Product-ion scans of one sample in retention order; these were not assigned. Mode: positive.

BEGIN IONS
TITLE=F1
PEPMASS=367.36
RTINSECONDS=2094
95.0987 7
97.0854 6
111.1095 8
123.1112 12
137.0841 12
149.1511 8
151.1365 5
153.1880 4
163.1593 5
167.1752 4
177.1521 6
179.1651 3
181.1953 5
191.2024 8
205.2151 7
207.1520 3
241.1989 5
255.2567 4
283.2918 5
291.2529 7
297.3144 4
309.3230 12
311.3622 8
321.3463 4
331.3290 26
349.3549 100
350.3071 4
367.3559 18
END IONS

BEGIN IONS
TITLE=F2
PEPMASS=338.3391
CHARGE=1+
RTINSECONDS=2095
97.1271 3
109.1038 2
111.1227 3
142.1268 2
163.1617 2
170.1474 3
184.2251 3
198.1538 4
212.1936 4
226.2084 4
240.2477 5
254.2712 6
268.2392 5
282.2816 4
303.3450 50
321.3120 100
END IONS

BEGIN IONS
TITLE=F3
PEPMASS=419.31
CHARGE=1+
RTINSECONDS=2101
85.1028 16
110.9607 3
113.0760 9
123.1513 3
127.0918 50
149.1327 10
151.1827 2
167.1084 8
191.2015 3
237.2781 2
261.1571 9
265.2621 2
275.1416 44
279.2382 12
289.1592 5
292.3231 2
293.2189 46
307.2999 6
335.3497 2
349.4101 2
361.3846 6
362.2491 27
363.2447 100
375.3596 2
383.4419 5
401.3544 47
402.3714 4
END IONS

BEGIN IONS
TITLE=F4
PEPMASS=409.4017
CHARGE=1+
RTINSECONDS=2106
95.0849 54
97.1006 60
99.0798 11
107.0851 8
109.1007 99
111.1163 68
113.0956 7
121.1007 13
123.1164 100
125.1318 31
127.1114 11
135.1163 8
137.1321 55
141.1269 10
149.1320 18
151.1476 54
163.1477 14
165.1632 30
177.1635 11
179.1788 11
183.1738 8
191.1791 16
193.1942 11
205.1945 10
297.1832 10
353.2456 31
364.3561 12
391.3922 17
END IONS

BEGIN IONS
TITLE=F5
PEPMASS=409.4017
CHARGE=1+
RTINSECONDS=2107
95.1229 5
97.1226 5
111.1299 7
123.1395 14
125.1126 9
137.0935 7
151.1542 15
165.1150 11
191.2428 5
193.1873 13
205.2109 3
207.2519 6
225.2435 3
233.2795 5
239.2637 3
249.2905 3
267.1842 5
275.2940 3
293.2929 3
307.3098 4
335.4116 4
351.3640 4
353.2891 11
367.4229 3
373.3998 21
390.4504 5
391.4060 100
392.3903 3
END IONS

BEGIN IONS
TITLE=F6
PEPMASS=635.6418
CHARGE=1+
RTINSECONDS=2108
184.0723 4
467.1972 11
523.2589 100
579.3209 48
END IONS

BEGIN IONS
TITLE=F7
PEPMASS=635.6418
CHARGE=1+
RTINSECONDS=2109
199.2146 4
298.3082 13
338.3327 100
339.0587 3
523.2793 7
577.4143 2
579.3596 60
580.3383 11
617.5783 7
618.5670 6
END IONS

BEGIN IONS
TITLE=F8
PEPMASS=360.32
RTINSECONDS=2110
249.0666 32
305.1289 100
360.3233 24
END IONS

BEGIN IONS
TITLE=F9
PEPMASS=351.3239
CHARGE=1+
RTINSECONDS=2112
95.0849 62
97.1006 39
109.1006 88
111.1163 33
113.0592 31
123.0800 15
123.1163 81
137.0955 19
137.1320 100
141.0905 19
151.1475 49
155.1063 16
165.1268 29
165.1632 30
179.1425 23
179.1788 35
183.1373 65
189.1634 14
193.1580 19
193.1945 16
197.1532 15
207.1735 25
221.1890 18
225.1844 14
249.2207 22
315.3038 20
333.3139 61
351.3226 76
END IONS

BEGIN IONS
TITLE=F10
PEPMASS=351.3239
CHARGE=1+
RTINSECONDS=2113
85.0992 3
95.1211 4
109.1112 6
123.1314 9
137.1336 8
151.1462 7
155.1576 3
165.1826 9
179.1836 8
181.1758 3
183.1808 9
193.1844 6
197.1584 8
207.2415 14
211.2065 6
221.2186 8
225.2128 9
235.1944 5
239.1930 10
249.2260 9
253.2585 13
263.2882 4
267.2445 18
281.3049 10
295.3326 8
305.3561 11
315.3247 13
333.3224 100
END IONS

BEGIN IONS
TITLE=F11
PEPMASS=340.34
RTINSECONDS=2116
227.2746 3
228.2594 3
242.2753 3
256.2602 3
270.3099 3
304.3719 5
305.3413 45
322.4008 13
323.3790 100
END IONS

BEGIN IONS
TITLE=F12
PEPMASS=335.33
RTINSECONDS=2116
95.0849 12
97.0642 10
97.1006 12
107.0850 7
109.1006 25
111.0799 4
111.1163 11
121.1007 11
123.1164 26
125.0956 14
125.1321 5
135.1164 7
137.1321 12
139.1113 5
149.1318 12
151.1476 8
153.1265 2
163.1474 5
165.1631 5
167.1423 11
177.1630 5
179.1794 2
181.1578 4
191.1786 11
209.1889 2
223.2037 2
317.3195 9
335.3318 100
END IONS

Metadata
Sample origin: Homo sapiens
Mass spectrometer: LTQ Orbitrap Velos
Preparation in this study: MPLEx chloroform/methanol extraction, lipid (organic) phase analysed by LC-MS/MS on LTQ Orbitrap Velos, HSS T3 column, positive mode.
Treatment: mock infection
Time: 12 h
Material: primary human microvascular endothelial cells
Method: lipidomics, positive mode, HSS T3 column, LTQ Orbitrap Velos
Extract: MPLEx chloroform phase (lipids)
Project: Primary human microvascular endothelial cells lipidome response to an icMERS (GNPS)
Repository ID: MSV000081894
